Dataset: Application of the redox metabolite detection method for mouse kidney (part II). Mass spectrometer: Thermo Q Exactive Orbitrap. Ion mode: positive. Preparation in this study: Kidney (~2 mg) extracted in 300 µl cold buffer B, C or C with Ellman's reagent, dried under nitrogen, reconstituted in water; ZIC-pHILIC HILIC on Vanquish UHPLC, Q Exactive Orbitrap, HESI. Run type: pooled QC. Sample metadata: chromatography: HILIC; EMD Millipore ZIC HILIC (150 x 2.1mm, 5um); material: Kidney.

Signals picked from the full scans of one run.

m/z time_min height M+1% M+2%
506.054 6.28 1.2e6 27 -
192.050 6.30 1.7e6 - -
144.982 6.35 1.1e6 - -
393.169 6.38 2.0e6 18 5
481.058 6.38 1.9e6 22 -
74.096 6.40 5.9e6 - -
204.044 6.40 4.8e6 - -
139.050 6.40 1.7e6 8 -
339.059 6.42 1.3e6 12 -
138.055 6.50 4.0e7 8 -
187.037 6.57 6.1e6 4 -
157.061 6.60 4.2e6 7 -
204.087 6.60 3.8e6 8 -
113.000 6.60 2.9e6 - -
222.097 6.60 2.1e6 8 -
244.079 6.60 1.7e6 8 -
209.018 6.60 1.6e6 4 -
244.092 6.60 1.6e6 9 -
232.094 6.60 1.3e6 7 -
191.103 6.67 1.1e6 - -
261.144 6.75 2.9e6 12 -
170.092 6.75 2.9e6 - -
226.025 6.75 1.3e6 - -
295.129 6.75 1.1e6 13 -
194.048 6.82 1.7e6 8 4
170.092 6.87 4.6e7 - -
104.071 6.92 5.2e6 4 -
155.010 6.92 3.9e6 - -
127.050 6.92 1.3e6 7 -
148.097 6.92 1.2e6 - -
124.087 7.07 4.3e6 7 -
170.092 7.09 9.8e7 8 -
304.175 7.09 6.9e6 15 2
130.086 7.09 4.3e6 7 -
120.065 7.09 4.1e6 5 -
177.087 7.09 1.2e6 - -
72.081 7.12 2.4e6 5 -
124.100 7.14 1.3e6 - -
350.977 7.17 1.2e6 13 12
471.014 7.19 1.9e6 18 9
449.032 7.22 1.6e7 17 7
244.094 7.22 7.3e6 7 1
152.057 7.22 1.8e6 7 -
786.165 7.24 6.1e6 32 8
284.099 7.24 5.1e6 11 -
394.164 7.34 3.2e6 17 4
192.123 7.34 1.2e6 12 -
885.135 7.34 1.2e6 36 15
136.076 7.42 1.1e6 - -
116.071 7.44 8.0e7 0 -
122.084 7.44 1.0e7 - -
133.061 7.44 2.7e6 5 -
70.065 7.44 1.7e6 6 -
115.050 7.44 1.5e6 - -
117.074 7.46 4.7e6 3 -
556.082 7.46 4.3e6 19 8
165.055 7.49 2.3e6 11 -
198.089 7.49 1.7e6 7 -
160.097 7.51 2.8e6 9 -
182.081 7.56 1.7e7 10 1
189.123 7.56 4.4e6 8 -
192.108 7.56 2.3e6 - -
275.160 7.69 1.6e6 12 -
219.134 7.69 1.2e6 10 -
255.134 7.71 1.5e6 12 -
143.081 7.74 9.2e6 7 -
146.081 7.74 3.8e6 7 -
376.026 7.76 1.2e7 13 -
161.092 7.76 3.8e6 - -
279.101 7.76 1.2e6 15 -
74.097 7.79 5.0e6 - -
146.117 7.79 1.1e6 - -
229.154 7.81 1.4e6 13 -
378.022 7.84 1.1e6 12 -
304.139 7.86 6.9e6 14 -
398.009 7.86 2.7e6 - -
371.113 7.91 9.0e6 14 -
290.159 7.91 8.0e6 13 -
118.086 7.91 4.4e6 - -
163.109 7.91 4.1e6 - -
147.022 7.91 2.0e6 - -
162.112 7.93 1.3e9 7 1
162.121 7.98 2.9e6 - -
162.058 7.98 2.2e6 - -
162.166 7.98 1.9e6 - -
162.099 7.98 1.2e6 - -
160.133 8.01 1.3e8 8 1
146.117 8.05 2.3e7 8 -
385.128 8.08 2.3e7 14 4
175.108 8.08 2.0e7 8 -
247.128 8.08 3.0e6 11 -
129.066 8.08 2.8e6 6 -
166.053 8.08 2.6e6 - -
198.089 8.08 1.3e6 - -
144.102 8.08 1.2e6 - -
319.005 8.10 7.6e7 10 9
637.003 8.10 3.6e6 27 18
340.987 8.10 3.0e6 11 11
356.961 8.10 1.4e6 11 15
261.144 8.13 2.3e6 13 -
